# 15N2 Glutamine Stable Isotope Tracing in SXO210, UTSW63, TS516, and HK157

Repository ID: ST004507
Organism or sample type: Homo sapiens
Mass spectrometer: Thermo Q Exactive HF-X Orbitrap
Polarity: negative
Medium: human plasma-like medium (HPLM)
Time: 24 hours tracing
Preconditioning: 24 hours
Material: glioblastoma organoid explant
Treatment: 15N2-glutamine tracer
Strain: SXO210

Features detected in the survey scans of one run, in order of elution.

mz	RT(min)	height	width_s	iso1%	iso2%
272.097	3.14	9.5e4	34	-	-
105.019	3.14	9.1e4	7	-	-
138.056	3.14	8.2e4	8	-	-
156.005	3.15	2.8e5	68	-	-
726.545	3.15	1.2e5	14	-	-
87.010	3.15	1.0e5	16	-	-
353.215	3.15	7.8e4	15	-	-
156.001	3.17	6.4e5	62	-	-
157.989	3.17	1.7e5	62	-	-
76.957	3.17	1.4e5	72	-	-
199.134	3.17	1.0e5	30	-	-
182.988	3.17	9.2e4	19	-	-
323.168	3.17	8.4e4	8	-	-
792.596	3.17	7.9e4	13	-	-
207.012	3.19	8.2e5	13	-	-
173.957	3.19	3.4e5	72	-	-
174.955	3.19	2.4e5	65	-	-
132.868	3.19	1.8e5	21	-	-
94.988	3.19	1.5e5	9	-	-
257.240	3.19	1.5e5	46	-	-
301.217	3.19	1.2e5	34	-	-
187.001	3.19	1.2e5	45	-	-
134.865	3.19	1.2e5	15	-	-
155.947	3.19	1.0e5	10	-	-
137.971	3.19	1.0e5	8	-	-
147.066	3.19	1.0e5	22	-	-
185.028	3.19	1.0e5	22	-	-
307.264	3.19	6.5e4	6	-	-
99.009	3.23	2.3e5	33	-	-
178.963	3.23	6.3e4	7	-	-
83.025	3.25	6.5e5	6	-	-
138.987	3.25	3.5e5	75	-	-
134.047	3.25	3.0e5	41	-	-
130.957	3.25	2.4e5	66	-	-
132.954	3.25	1.2e5	23	-	-
156.998	3.27	4.0e5	9	-	-
125.061	3.27	1.2e5	17	-	-
358.187	3.27	8.3e4	7	-	-
299.201	3.27	8.2e4	6	-	-
342.135	3.27	6.9e4	8	-	-
